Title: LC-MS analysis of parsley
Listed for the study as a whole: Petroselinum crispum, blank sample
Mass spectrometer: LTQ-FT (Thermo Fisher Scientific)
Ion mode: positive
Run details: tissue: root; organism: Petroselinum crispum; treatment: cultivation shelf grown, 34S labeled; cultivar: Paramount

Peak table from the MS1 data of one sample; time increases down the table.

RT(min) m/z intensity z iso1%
67.79 591.2195 2.9e4 1 16
67.79 575.2247 2.8e4 1 35
67.83 552.2549 1.9e4 1 18
67.88 684.2614 2.3e4 1 22
67.92 439.3580 2.0e4 1 21
67.97 944.5241 2.4e4 1 38
67.97 714.3085 2.3e4 1 26
68.15 665.1805 2.9e4 1 30
68.15 644.2511 2.3e4 1 26
68.28 579.2912 5.0e4 1 23
68.33 583.2567 3.4e4 1 25
68.37 324.2081 1.6e4 - -
68.51 610.2631 1.2e5 1 25
68.51 566.2364 3.0e4 1 16
68.51 742.3081 2.1e4 1 24
68.63 328.2864 6.2e4 1 15
68.83 582.2669 2.8e4 1 17
68.87 708.3361 2.5e4 1 20
68.96 675.3179 6.5e4 1 10
68.96 667.2838 2.4e4 1 17
69.01 622.2818 7.1e4 1 25
69.14 642.2877 1.1e5 1 25
69.18 552.2745 9.3e4 1 23
69.31 712.3140 3.1e4 1 21
69.35 437.2662 6.7e4 1 17
69.35 757.5549 2.7e4 1 35
69.35 485.2410 2.1e4 1 17
69.35 453.2613 1.9e4 1 18
69.35 324.2080 1.6e4 - -
69.40 783.5707 1.8e4 1 36
69.53 611.2848 7.5e4 1 20
69.53 672.3208 4.2e4 1 21
69.61 650.2963 3.8e4 1 22
69.61 610.2645 1.9e4 1 12
69.65 439.3596 6.7e4 1 20
69.65 812.4872 2.7e4 1 26
69.69 564.2220 5.4e4 1 17
69.86 110.9536 1.0e5 - -
69.86 552.3910 6.2e4 - -
69.89 110.9940 1.1e5 - -
69.89 183.6442 7.3e4 - -
69.89 548.3939 6.5e4 - -
69.89 556.1678 6.0e4 - -
69.89 556.1969 5.2e4 - -
69.89 138.2546 4.5e4 - -
69.89 137.8784 2.2e4 - -
69.93 111.0751 1.2e5 - -
69.93 110.2937 1.1e5 - -
69.93 111.1155 1.1e5 - -
69.93 548.2851 1.0e5 - -
69.93 220.5476 9.1e4 - -
69.93 1095.5917 8.1e4 - -
69.93 137.9416 7.6e4 - -
69.93 100.3872 6.9e4 - -
69.93 557.3070 6.4e4 - -
69.93 110.3332 5.9e4 - -
69.93 110.6544 5.6e4 - -
69.93 369.1713 5.5e4 3 36
69.93 138.2551 4.9e4 - -
69.93 367.2795 4.9e4 3 42
69.93 275.3863 4.1e4 - -
69.93 221.3499 4.0e4 - -
69.93 369.6217 3.9e4 - -
69.93 122.6278 3.8e4 - -
69.93 1104.0255 3.8e4 - -
69.93 546.3224 3.7e4 - -
69.93 547.2877 3.5e4 - -
69.93 122.8631 3.5e4 - -
69.93 369.0601 3.4e4 - -
69.93 1103.4354 3.4e4 - -
69.93 1104.4597 3.3e4 - -
69.93 581.5270 3.3e4 - -
69.93 537.2281 3.3e4 - -
69.93 613.8331 3.2e4 - -
69.93 138.2561 3.1e4 - -
69.93 552.1269 3.1e4 3 124
69.93 221.5102 2.9e4 - -
69.93 552.1343 2.8e4 3 68
69.93 185.0311 2.6e4 - -
69.93 1379.6482 2.6e4 - -
69.93 561.8501 2.3e4 - -
69.93 122.7885 2.3e4 - -
69.93 552.0485 2.1e4 3 150
69.93 552.0898 2.0e4 3 104
69.93 220.9032 1.9e4 - -
69.93 552.0824 1.9e4 3 109
69.93 278.7665 1.9e4 - -
69.93 552.0714 1.9e4 3 116
69.93 552.0591 1.8e4 - -
69.97 157.7895 1.2e5 - -
69.97 122.7267 1.2e5 - -
69.97 553.2875 1.1e5 - -
69.97 122.7762 1.1e5 - -
69.97 157.8714 1.0e5 - -
69.97 220.7472 1.0e5 - -
69.97 367.7231 1.0e5 3 37
69.97 563.9335 9.3e4 - -
69.97 300.6306 9.0e4 - -
69.97 255.3242 8.9e4 - -
69.97 100.4867 8.7e4 - -
